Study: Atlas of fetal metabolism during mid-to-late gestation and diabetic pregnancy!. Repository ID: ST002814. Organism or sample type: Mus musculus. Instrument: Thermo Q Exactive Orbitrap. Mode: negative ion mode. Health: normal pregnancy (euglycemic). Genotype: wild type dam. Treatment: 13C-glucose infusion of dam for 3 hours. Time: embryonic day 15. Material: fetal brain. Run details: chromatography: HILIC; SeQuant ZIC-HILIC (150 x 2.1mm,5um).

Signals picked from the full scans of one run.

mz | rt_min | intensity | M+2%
146.018 | 7.81 | 7.5e4 | -
704.195 | 7.81 | 6.8e4 | -
169.029 | 7.81 | 6.0e4 | -
454.124 | 7.81 | 5.9e4 | -
96.993 | 7.81 | 5.7e4 | -
321.064 | 7.81 | 5.5e4 | -
147.094 | 7.81 | 5.5e4 | -
214.013 | 7.81 | 5.3e4 | -
148.098 | 7.81 | 5.1e4 | -
236.029 | 7.81 | 4.6e4 | -
322.067 | 7.81 | 4.1e4 | -
170.044 | 7.81 | 3.9e4 | -
208.016 | 7.81 | 3.9e4 | -
278.050 | 7.81 | 3.5e4 | -
72.007 | 7.81 | 3.1e4 | -
102.043 | 7.81 | 3.0e4 | -
166.042 | 7.81 | 3.0e4 | -
190.989 | 7.81 | 2.8e4 | -
281.266 | 7.81 | 2.6e4 | -
361.099 | 7.86 | 1.6e5 | 28
148.045 | 7.86 | 1.6e5 | -
152.000 | 7.86 | 1.4e5 | -
293.098 | 7.86 | 1.3e5 | -
96.979 | 7.86 | 1.1e5 | -
204.050 | 7.86 | 8.8e4 | -
271.059 | 7.86 | 8.5e4 | -
148.072 | 7.86 | 8.5e4 | -
544.164 | 7.86 | 7.4e4 | -
149.048 | 7.86 | 7.3e4 | -
244.158 | 7.86 | 6.3e4 | -
295.104 | 7.86 | 6.1e4 | -
637.189 | 7.86 | 6.0e4 | -
258.037 | 7.86 | 5.8e4 | -
357.132 | 7.86 | 5.5e4 | -
287.100 | 7.86 | 4.9e4 | -
317.086 | 7.86 | 4.9e4 | -
170.033 | 7.86 | 4.9e4 | -
672.204 | 7.86 | 4.2e4 | -
146.059 | 7.86 | 4.1e4 | -
429.102 | 7.86 | 3.7e4 | -
727.229 | 7.86 | 3.0e4 | -
168.026 | 7.91 | 2.1e5 | -
247.092 | 7.91 | 1.9e5 | -
98.972 | 7.91 | 1.4e5 | -
154.025 | 7.91 | 1.2e5 | -
476.162 | 7.91 | 9.9e4 | -
226.047 | 7.91 | 9.4e4 | -
245.055 | 7.91 | 8.7e4 | -
146.999 | 7.91 | 8.2e4 | -
147.053 | 7.91 | 8.1e4 | -
294.100 | 7.91 | 7.8e4 | -
242.078 | 7.91 | 7.5e4 | -
512.174 | 7.91 | 7.1e4 | -
105.064 | 7.91 | 7.0e4 | -
351.092 | 7.91 | 6.9e4 | -
477.165 | 7.91 | 6.8e4 | -
180.950 | 7.91 | 6.7e4 | -
315.079 | 7.91 | 6.4e4 | -
478.169 | 7.91 | 5.7e4 | -
182.990 | 7.91 | 5.4e4 | -
266.040 | 7.91 | 3.9e4 | -
167.033 | 7.91 | 3.8e4 | -
84.044 | 7.91 | 3.8e4 | -
157.085 | 7.91 | 3.7e4 | -
209.068 | 7.91 | 3.5e4 | -
185.055 | 7.91 | 3.4e4 | -
244.068 | 7.96 | 1.7e5 | -
146.066 | 7.96 | 1.6e5 | -
146.069 | 7.96 | 1.4e5 | -
96.978 | 7.96 | 1.3e5 | -
548.188 | 7.96 | 1.3e5 | -
244.016 | 7.96 | 1.2e5 | -
294.050 | 7.96 | 1.2e5 | -
659.227 | 7.96 | 1.1e5 | -
96.971 | 7.96 | 1.1e5 | -
244.101 | 7.96 | 1.1e5 | -
661.234 | 7.96 | 7.0e4 | -
695.239 | 7.96 | 6.1e4 | -
349.118 | 7.96 | 5.8e4 | -
423.027 | 7.96 | 5.3e4 | -
250.092 | 7.96 | 4.9e4 | -
243.954 | 7.96 | 4.6e4 | -
843.295 | 7.96 | 4.6e4 | -
842.292 | 7.96 | 4.4e4 | -
174.051 | 8.00 | 1.6e5 | -
96.958 | 8.00 | 1.3e5 | -
96.993 | 8.00 | 7.3e4 | -
96.981 | 8.00 | 5.7e4 | -
89.042 | 8.00 | 5.0e4 | -
267.071 | 8.00 | 4.6e4 | -
308.061 | 8.00 | 3.7e4 | -
174.010 | 8.06 | 1.9e5 | -
272.053 | 8.06 | 1.6e5 | -
343.089 | 8.06 | 1.2e5 | -
357.152 | 8.06 | 9.1e4 | -
343.125 | 8.06 | 8.0e4 | -
142.049 | 8.06 | 7.9e4 | -
132.068 | 8.06 | 6.4e4 | -
132.033 | 8.06 | 6.2e4 | -
337.126 | 8.06 | 5.1e4 | -
324.055 | 8.06 | 3.7e4 | -
241.216 | 8.06 | 2.4e4 | -
382.098 | 8.11 | 5.3e4 | -
304.077 | 8.11 | 4.1e4 | -
301.063 | 8.11 | 4.0e4 | -
321.085 | 8.11 | 3.2e4 | -
105.934 | 8.11 | 1.9e4 | -
174.006 | 8.16 | 1.7e5 | -
178.053 | 8.16 | 1.0e5 | -
71.012 | 8.16 | 1.0e5 | -
283.097 | 8.16 | 9.8e4 | -
329.059 | 8.16 | 7.9e4 | -
532.152 | 8.16 | 7.4e4 | -
296.081 | 8.16 | 5.3e4 | -
243.097 | 8.16 | 5.2e4 | -
133.026 | 8.16 | 4.5e4 | -
269.088 | 8.16 | 2.8e4 | -
173.980 | 8.21 | 1.9e5 | -
397.127 | 8.21 | 1.0e5 | -
174.056 | 8.21 | 9.1e4 | -
662.144 | 8.21 | 8.6e4 | -
196.021 | 8.21 | 8.4e4 | -
236.076 | 8.21 | 8.2e4 | -
154.010 | 8.21 | 8.0e4 | -
132.023 | 8.21 | 6.4e4 | -
529.117 | 8.21 | 4.3e4 | -
116.045 | 8.21 | 4.3e4 | -
368.034 | 8.21 | 4.0e4 | -
634.149 | 8.21 | 3.7e4 | -
245.076 | 8.21 | 2.1e4 | -
162.039 | 8.26 | 1.3e5 | -
354.070 | 8.26 | 9.0e4 | -
620.134 | 8.26 | 8.9e4 | -
307.052 | 8.26 | 7.0e4 | -
670.162 | 8.26 | 6.4e4 | -
159.028 | 8.26 | 6.1e4 | -
318.058 | 8.26 | 5.7e4 | -
304.059 | 8.26 | 4.3e4 | -
268.085 | 8.26 | 4.0e4 | -
357.080 | 8.26 | 2.4e4 | -
112.997 | 8.26 | 1.7e4 | -
172.096 | 8.26 | 1.5e4 | -
349.063 | 8.31 | 2.0e5 | -
274.103 | 8.31 | 1.4e5 | -
549.097 | 8.31 | 1.2e5 | -
659.110 | 8.31 | 1.0e5 | -
478.087 | 8.31 | 8.3e4 | -
558.061 | 8.31 | 7.7e4 | -
192.986 | 8.31 | 7.4e4 | -
193.022 | 8.31 | 6.8e4 | -
341.107 | 8.31 | 5.7e4 | -
260.022 | 8.31 | 5.6e4 | -
530.102 | 8.31 | 4.4e4 | -
191.009 | 8.31 | 4.3e4 | -
162.021 | 8.31 | 4.1e4 | -
206.011 | 8.31 | 3.7e4 | -
190.990 | 8.31 | 3.7e4 | -
319.061 | 8.31 | 2.4e4 | -
290.033 | 8.31 | 2.3e4 | -
445.049 | 8.31 | 2.3e4 | -
80.973 | 8.31 | 2.2e4 | -
346.029 | 8.36 | 1.6e5 | -
409.041 | 8.36 | 5.6e4 | -
150.993 | 8.36 | 5.5e4 | -
224.022 | 8.36 | 5.4e4 | -
248.982 | 8.36 | 4.9e4 | -
194.011 | 8.36 | 4.7e4 | -
171.029 | 8.36 | 4.7e4 | -
427.051 | 8.36 | 4.3e4 | -
149.032 | 8.36 | 3.6e4 | -
116.958 | 8.36 | 3.2e4 | -
355.050 | 8.36 | 2.8e4 | -
326.074 | 8.36 | 2.4e4 | -
74.992 | 8.36 | 2.2e4 | -
387.076 | 8.36 | 2.0e4 | -
131.022 | 8.36 | 1.9e4 | -
123.900 | 8.36 | 1.9e4 | -
381.200 | 8.36 | 1.7e4 | -
393.092 | 8.42 | 1.1e5 | -
229.081 | 8.42 | 1.1e5 | -
698.132 | 8.42 | 1.0e5 | -
203.066 | 8.42 | 8.9e4 | -
385.049 | 8.42 | 6.9e4 | -
317.110 | 8.42 | 3.3e4 | -
337.039 | 8.42 | 3.0e4 | -
185.080 | 8.42 | 2.3e4 | -
113.059 | 8.42 | 1.6e4 | -
130.060 | 8.47 | 2.1e5 | -
316.032 | 8.47 | 2.0e5 | -
119.024 | 8.47 | 1.5e5 | -
211.024 | 8.47 | 1.4e5 | -
443.044 | 8.47 | 9.2e4 | -
182.954 | 8.47 | 7.3e4 | -
209.947 | 8.47 | 6.7e4 | -
362.030 | 8.47 | 6.7e4 | -
628.053 | 8.47 | 6.6e4 | -
210.060 | 8.47 | 6.4e4 | -
517.109 | 8.47 | 6.0e4 | -
210.108 | 8.47 | 5.4e4 | -
839.088 | 8.47 | 4.4e4 | -
313.002 | 8.47 | 3.5e4 | -
231.997 | 8.47 | 3.4e4 | -
288.004 | 8.47 | 3.4e4 | -
515.052 | 8.47 | 3.3e4 | -
144.005 | 8.47 | 3.2e4 | -
184.951 | 8.47 | 2.6e4 | -
146.981 | 8.47 | 2.4e4 | -
156.101 | 8.47 | 2.0e4 | -
172.956 | 8.47 | 1.9e4 | -
250.143 | 8.47 | 1.8e4 | -
817.106 | 8.52 | 2.0e5 | -
612.091 | 8.52 | 1.7e5 | -
171.039 | 8.52 | 1.7e5 | -
189.050 | 8.52 | 8.3e4 | -
364.026 | 8.52 | 6.2e4 | -
341.002 | 8.52 | 4.9e4 | -
319.042 | 8.52 | 4.6e4 | -
400.053 | 8.52 | 3.5e4 | -
147.009 | 8.52 | 3.0e4 | -
178.070 | 8.52 | 3.0e4 | -
305.542 | 8.52 | 2.7e4 | -
151.519 | 8.52 | 2.1e4 | -
184.932 | 8.52 | 2.1e4 | -
131.024 | 8.52 | 1.8e4 | -
183.101 | 8.52 | 1.4e4 | -
465.999 | 8.58 | 1.9e5 | 13
253.048 | 8.58 | 1.7e5 | -
562.080 | 8.58 | 1.5e5 | -
166.013 | 8.58 | 1.1e5 | -
115.049 | 8.58 | 1.1e5 | -
171.999 | 8.58 | 8.0e4 | -
193.026 | 8.58 | 7.9e4 | -
373.027 | 8.58 | 7.9e4 | -
429.029 | 8.58 | 7.8e4 | -
120.028 | 8.58 | 7.1e4 | -
448.002 | 8.58 | 4.8e4 | -
212.506 | 8.58 | 4.6e4 | -
122.023 | 8.58 | 4.4e4 | -
425.990 | 8.58 | 4.4e4 | -
431.036 | 8.58 | 2.9e4 | -
209.985 | 8.58 | 2.5e4 | -
182.928 | 8.58 | 2.4e4 | -
122.031 | 8.58 | 2.4e4 | -
425.924 | 8.58 | 2.2e4 | -
182.980 | 8.58 | 2.2e4 | -
134.959 | 8.58 | 1.9e4 | -
243.026 | 8.63 | 1.5e5 | -
290.966 | 8.63 | 7.4e4 | -
140.032 | 8.63 | 7.0e4 | -
233.076 | 8.63 | 6.2e4 | -
202.070 | 8.63 | 5.2e4 | -
312.024 | 8.63 | 4.8e4 | -
447.988 | 8.63 | 4.7e4 | -
888.107 | 8.63 | 4.7e4 | -
150.038 | 8.63 | 3.9e4 | -
514.046 | 8.63 | 3.7e4 | -
310.008 | 8.63 | 3.5e4 | -
292.066 | 8.63 | 2.8e4 | -
158.923 | 8.63 | 2.6e4 | -
339.055 | 8.63 | 2.5e4 | -
182.946 | 8.63 | 2.2e4 | -
103.013 | 8.63 | 1.7e4 | -
261.148 | 8.63 | 1.6e4 | -
199.096 | 8.63 | 1.6e4 | -
166.021 | 8.63 | 1.4e4 | -
139.991 | 8.68 | 1.9e5 | -
398.128 | 8.68 | 1.2e5 | -
139.999 | 8.68 | 1.2e5 | -
567.038 | 8.68 | 1.1e5 | -
708.056 | 8.68 | 9.0e4 | -
633.082 | 8.68 | 9.0e4 | -
139.987 | 8.68 | 8.9e4 | -
140.034 | 8.68 | 8.4e4 | -
849.075 | 8.68 | 7.6e4 | -
183.028 | 8.68 | 5.6e4 | -
307.149 | 8.68 | 2.9e4 | -
78.965 | 8.68 | 2.2e4 | -
223.044 | 8.68 | 1.9e4 | -
187.096 | 8.68 | 1.7e4 | -
141.007 | 8.74 | 1.6e5 | -
167.995 | 8.74 | 1.1e5 | -
260.087 | 8.74 | 8.8e4 | -
467.088 | 8.74 | 8.6e4 | -
915.119 | 8.74 | 7.2e4 | -
323.076 | 8.74 | 7.2e4 | -
240.017 | 8.74 | 5.9e4 | -
276.082 | 8.74 | 4.6e4 | -
172.023 | 8.74 | 3.6e4 | -
317.145 | 8.74 | 3.2e4 | -
95.960 | 8.74 | 2.8e4 | -
464.094 | 8.74 | 2.3e4 | -
246.960 | 8.74 | 1.7e4 | -
142.994 | 8.74 | 1.2e4 | -
161.992 | 8.79 | 2.0e5 | -
986.121 | 8.79 | 1.3e5 | -
351.097 | 8.79 | 1.2e5 | -
140.022 | 8.79 | 9.3e4 | -
340.995 | 8.79 | 8.6e4 | -
726.067 | 8.79 | 7.5e4 | -
180.003 | 8.79 | 6.8e4 | -
201.050 | 8.79 | 5.9e4 | -
190.034 | 8.79 | 5.8e4 | -
867.083 | 8.79 | 5.8e4 | -
223.992 | 8.79 | 5.6e4 | -
140.001 | 8.79 | 5.0e4 | -
179.990 | 8.79 | 4.2e4 | -
195.968 | 8.79 | 3.7e4 | -
264.035 | 8.79 | 3.6e4 | -
160.023 | 8.79 | 3.6e4 | -
159.065 | 8.79 | 2.8e4 | -
302.999 | 8.79 | 2.6e4 | -
126.029 | 8.79 | 2.6e4 | -
282.026 | 8.79 | 2.5e4 | -
332.037 | 8.79 | 2.3e4 | -
464.003 | 8.79 | 2.2e4 | -
318.976 | 8.79 | 2.1e4 | -
350.048 | 8.79 | 2.0e4 | -
112.997 | 8.79 | 1.8e4 | -
605.112 | 8.79 | 1.6e4 | -
140.028 | 8.84 | 1.9e5 | -
407.105 | 8.84 | 1.6e5 | -
295.080 | 8.84 | 1.5e5 | -
102.026 | 8.84 | 1.4e5 | -
585.049 | 8.84 | 1.0e5 | -
303.093 | 8.84 | 9.5e4 | -
148.023 | 8.84 | 9.4e4 | -
347.038 | 8.84 | 7.4e4 | -
362.077 | 8.84 | 7.3e4 | -
274.139 | 8.84 | 6.8e4 | -
447.093 | 8.84 | 6.3e4 | -
161.007 | 8.84 | 6.1e4 | -
103.029 | 8.84 | 5.8e4 | -
448.110 | 8.84 | 2.7e4 | -
492.115 | 8.84 | 2.4e4 | -
302.063 | 8.84 | 2.1e4 | -
246.072 | 8.89 | 1.4e5 | -
217.987 | 8.89 | 1.3e5 | -
139.967 | 8.89 | 9.7e4 | -
238.107 | 8.89 | 3.2e4 | -
94.991 | 8.89 | 2.6e4 | -
400.987 | 8.95 | 1.7e5 | -
322.043 | 8.95 | 1.6e5 | -
103.002 | 8.95 | 1.5e5 | -
297.954 | 8.95 | 9.9e4 | -
163.023 | 8.95 | 9.9e4 | -
342.055 | 8.95 | 9.7e4 | -
400.039 | 8.95 | 9.0e4 | -
334.124 | 8.95 | 7.1e4 | -
281.935 | 8.95 | 6.9e4 | -
260.124 | 8.95 | 5.7e4 | -
210.032 | 8.95 | 4.8e4 | -
283.028 | 8.95 | 4.1e4 | -
210.006 | 8.95 | 4.0e4 | -
503.158 | 8.95 | 2.4e4 | -
259.969 | 9.00 | 1.8e5 | -
397.077 | 9.00 | 1.8e5 | -
364.063 | 9.00 | 1.5e5 | -
71.012 | 9.00 | 1.2e5 | -
230.014 | 9.00 | 1.2e5 | -
291.011 | 9.00 | 1.2e5 | -
231.017 | 9.00 | 1.1e5 | -
319.035 | 9.00 | 8.9e4 | -
232.020 | 9.00 | 7.9e4 | -
270.985 | 9.00 | 7.2e4 | -
498.964 | 9.00 | 7.0e4 | -
287.993 | 9.00 | 6.9e4 | -
96.977 | 9.00 | 6.6e4 | -
139.005 | 9.00 | 6.4e4 | -
198.015 | 9.00 | 6.1e4 | -
476.982 | 9.00 | 6.1e4 | -
574.958 | 9.00 | 5.2e4 | -
379.067 | 9.00 | 5.1e4 | -
336.068 | 9.00 | 4.9e4 | -
135.032 | 9.00 | 4.8e4 | -
489.990 | 9.00 | 3.7e4 | -
176.941 | 9.00 | 3.4e4 | -
252.038 | 9.05 | 2.1e5 | -
288.995 | 9.05 | 2.0e5 | -
357.945 | 9.05 | 2.0e5 | -
307.005 | 9.05 | 1.8e5 | -
179.080 | 9.05 | 1.7e5 | -
122.905 | 9.05 | 1.7e5 | -
326.987 | 9.05 | 1.7e5 | -
261.036 | 9.05 | 1.5e5 | -
96.958 | 9.05 | 1.4e5 | -
320.979 | 9.05 | 1.3e5 | -
609.061 | 9.05 | 9.9e4 | -
455.922 | 9.05 | 9.5e4 | -
179.025 | 9.05 | 9.1e4 | -
179.117 | 9.05 | 9.0e4 | -
105.018 | 9.05 | 8.9e4 | -
268.982 | 9.05 | 8.5e4 | -
440.032 | 9.05 | 8.1e4 | -
277.083 | 9.05 | 7.0e4 | -
336.869 | 9.05 | 7.0e4 | -
134.010 | 9.05 | 6.7e4 | -
179.022 | 9.05 | 6.5e4 | -
336.998 | 9.05 | 6.5e4 | -
96.993 | 9.05 | 6.2e4 | -
280.012 | 9.05 | 5.9e4 | -
